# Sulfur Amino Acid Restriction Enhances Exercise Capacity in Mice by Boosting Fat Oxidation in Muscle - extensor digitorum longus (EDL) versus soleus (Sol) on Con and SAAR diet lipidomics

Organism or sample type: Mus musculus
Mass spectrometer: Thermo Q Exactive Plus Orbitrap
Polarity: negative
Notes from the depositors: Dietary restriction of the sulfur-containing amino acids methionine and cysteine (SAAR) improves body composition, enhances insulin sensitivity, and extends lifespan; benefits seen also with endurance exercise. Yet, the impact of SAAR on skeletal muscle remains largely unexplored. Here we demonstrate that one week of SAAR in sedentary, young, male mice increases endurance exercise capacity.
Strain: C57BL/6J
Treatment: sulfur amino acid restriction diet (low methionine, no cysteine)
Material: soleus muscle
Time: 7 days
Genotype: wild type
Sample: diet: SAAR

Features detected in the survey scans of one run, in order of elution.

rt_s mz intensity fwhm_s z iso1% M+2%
556 295.189 1.3e5 10 - - -
557 413.210 1.0e6 8 1 20 30
557 461.291 5.5e5 11 - - -
557 731.608 3.0e5 10 1 48 38
557 758.628 2.7e5 10 - - -
557 820.551 2.4e5 7 1 55 -
557 247.170 2.1e5 13 - - -
557 449.187 2.0e5 10 - - -
557 718.431 1.6e5 16 - - -
557 755.652 1.6e5 10 1 52 -
557 476.206 1.4e5 8 - - -
559 309.186 7.9e5 10 1 25 -
559 379.189 7.9e5 10 1 25 -
559 437.291 4.2e5 10 1 28 -
559 437.269 2.4e5 13 - - -
559 219.176 1.9e5 20 - - -
559 358.296 1.7e5 8 - - -
559 399.348 1.7e5 10 - - -
559 365.306 1.7e5 42 - - -
560 624.389 2.9e5 20 1 37 -
560 335.259 1.5e5 49 - - -
562 751.577 1.2e6 15 1 47 39
562 778.596 1.0e6 17 1 51 14
562 775.621 9.5e5 11 1 54 15
562 417.314 4.7e5 11 1 26 29
562 463.341 3.3e5 10 1 34 -
562 461.312 2.9e5 13 1 22 -
562 299.223 2.2e5 14 - - -
562 562.313 2.1e5 10 - - -
562 373.275 1.3e5 27 - - -
563 253.217 8.6e5 13 1 21 -
563 255.822 4.6e5 65 - - -
563 608.394 2.8e5 8 1 34 -
563 384.112 1.7e5 7 - - -
563 427.355 1.4e5 7 - - -
564 275.202 4.8e5 11 1 19 -
564 807.452 2.7e5 10 1 49 -
564 367.297 1.8e5 8 - - -
566 395.244 6.5e5 18 1 31 -
566 449.255 3.6e5 10 1 31 -
566 263.202 3.3e5 10 - - -
566 670.408 1.6e5 11 - - -
567 606.341 5.6e5 14 1 33 -
567 928.556 3.9e5 31 - - -
567 313.275 3.8e5 15 - - -
567 433.317 2.8e5 8 - - -
567 701.427 2.5e5 10 1 63 -
567 590.347 2.5e5 8 - - -
567 988.577 2.0e5 39 - - -
567 353.189 1.7e5 10 - - -
569 273.186 8.2e5 10 - - -
569 239.181 7.3e5 8 1 25 -
569 397.369 5.9e5 11 1 19 -
569 737.404 4.7e5 11 1 47 40
569 369.301 4.6e5 17 1 27 -
569 253.160 3.4e5 8 - - -
569 203.144 2.4e5 6 - - -
569 616.363 2.3e5 13 1 55 -
569 608.357 2.2e5 10 - - -
569 535.437 2.0e5 31 - - -
569 826.488 2.0e5 27 1 46 -
569 251.144 1.8e5 6 - - -
569 593.363 1.7e5 6 - - -
569 733.450 1.6e5 10 - - -
569 598.433 1.4e5 35 - - -
570 695.312 9.2e5 10 1 41 -
570 220.147 7.2e5 13 1 14 -
570 251.202 5.5e5 13 1 14 -
570 597.453 5.4e5 6 - - -
570 929.562 4.5e5 18 1 68 -
570 764.423 4.2e5 10 1 49 -
570 514.375 3.8e5 10 - - -
570 393.338 3.0e5 13 - - -
570 975.548 2.8e5 20 - - -
570 239.144 2.8e5 7 - - -
570 497.421 2.4e5 24 - - -
570 592.362 2.1e5 10 - - -
570 888.519 2.0e5 15 - - -
570 383.353 1.9e5 7 - - -
570 215.092 1.9e5 29 - - -
570 522.051 1.7e5 8 - - -
570 671.414 1.6e5 8 - - -
570 467.410 1.6e5 21 - - -
570 484.409 1.5e5 8 - - -
570 672.470 1.4e5 7 - - -
571 935.499 1.0e6 8 1 68 -
571 955.630 9.8e5 8 1 65 31
571 285.243 7.2e5 8 - - -
571 847.485 6.4e5 11 1 46 -
571 437.236 6.4e5 13 - - -
571 823.440 5.4e5 10 - - -
571 487.356 4.1e5 8 - - -
571 698.287 3.1e5 6 - - -
571 585.395 2.9e5 6 - - -
571 481.243 2.4e5 7 - - -
571 565.448 2.4e5 7 - - -
571 471.083 2.2e5 6 - - -
571 231.087 2.1e5 15 - - -
571 245.103 2.0e5 15 - - -
571 537.416 1.8e5 21 - - -
571 658.488 1.8e5 13 - - -
571 399.127 1.8e5 10 - - -
573 393.205 7.9e5 11 1 43 -
573 850.458 6.2e5 10 1 45 -
573 439.196 6.0e5 7 - - -
573 779.621 4.3e5 10 1 69 -
573 473.166 4.0e5 8 - - -
573 484.124 3.9e5 8 - - -
573 433.331 3.9e5 14 1 29 -
573 637.366 3.8e5 8 - - -
573 977.562 3.4e5 10 - - -
573 377.214 3.2e5 10 - - -
573 486.121 3.1e5 6 - - -
573 679.351 3.1e5 11 - - -
573 516.390 2.8e5 6 - - -
573 675.391 2.7e5 8 - - -
573 369.160 2.6e5 8 - - -
573 551.431 2.6e5 14 - - -
573 377.085 2.5e5 15 - - -
573 484.087 2.2e5 7 - - -
574 703.395 1.0e6 10 1 36 -
574 727.516 9.5e5 10 1 50 -
574 528.182 9.3e5 11 1 40 -
574 611.411 8.1e5 8 1 51 -
574 490.302 7.5e5 11 - - -
574 988.508 6.4e5 7 1 64 37
574 641.405 5.6e5 7 - - -
574 937.565 5.5e5 6 1 80 -
574 999.813 5.2e5 10 - - -
574 732.446 4.5e5 10 - - -
574 464.036 4.5e5 10 - - -
574 515.387 4.3e5 13 - - -
574 339.254 4.1e5 15 - - -
574 956.587 4.0e5 7 - - -
574 435.176 3.4e5 8 - - -
574 852.503 3.3e5 29 - - -
574 624.499 3.2e5 7 - - -
574 955.583 3.0e5 7 - - -
574 284.177 2.6e5 7 - - -
574 630.378 2.6e5 17 - - -
574 716.615 2.4e5 10 - - -
574 825.439 2.3e5 4 - - -
574 474.082 2.2e5 10 - - -
574 407.189 2.2e5 8 - - -
574 309.102 2.1e5 11 - - -
574 359.260 1.9e5 70 - - -
576 463.283 1.1e6 11 1 28 24
576 539.431 6.8e5 18 - - -
576 463.208 5.4e5 13 1 36 -
576 431.329 4.3e5 10 - - -
576 629.479 4.2e5 7 - - -
576 477.082 3.6e5 11 - - -
576 955.539 3.5e5 7 1 71 -
576 553.447 3.5e5 11 - - -
576 341.197 3.3e5 13 - - -
576 542.407 2.9e5 18 - - -
576 479.283 2.8e5 10 - - -
576 475.081 2.8e5 7 - - -
576 265.217 2.2e5 21 - - -
576 887.513 2.1e5 28 - - -
576 273.135 1.9e5 20 - - -
576 520.054 1.9e5 10 - - -
576 976.550 1.9e5 18 - - -
576 593.478 1.9e5 7 - - -
576 438.239 1.8e5 10 - - -
576 201.113 1.8e5 13 - - -
576 221.889 1.6e5 4 - - -
577 681.401 3.2e5 13 1 51 -
577 361.275 2.5e5 43 - - -
577 625.505 2.5e5 8 - - -
577 311.378 2.3e5 10 - - -
577 488.359 2.2e5 11 - - -
577 476.082 1.4e5 8 - - -
577 567.333 1.4e5 14 - - -
578 957.596 5.0e5 10 1 71 -
578 596.393 4.1e5 11 1 48 -
578 740.289 2.6e5 7 - - -
578 349.275 2.3e5 18 - - -
578 612.449 1.9e5 8 - - -
578 989.580 1.7e5 36 - - -
578 642.378 1.7e5 6 - - -
578 496.409 1.5e5 8 - - -
578 371.259 1.3e5 77 - - -
580 509.421 1.1e6 17 1 38 -
580 239.202 8.2e5 19 1 18 -
580 647.408 6.0e5 7 1 58 -
580 465.395 5.0e5 18 - - -
580 886.508 4.1e5 49 - - -
580 738.291 4.0e5 6 - - -
580 625.427 2.8e5 7 - - -
580 794.640 2.7e5 6 - - -
580 965.597 2.4e5 4 1 83 -
580 540.435 2.4e5 13 - - -
580 355.322 2.3e5 18 - - -
580 609.474 2.2e5 19 1 34 -
580 651.383 2.2e5 6 - - -
580 807.446 2.1e5 13 - - -
580 831.490 2.1e5 10 - - -
580 787.464 2.0e5 10 - - -
580 558.401 1.6e5 7 - - -
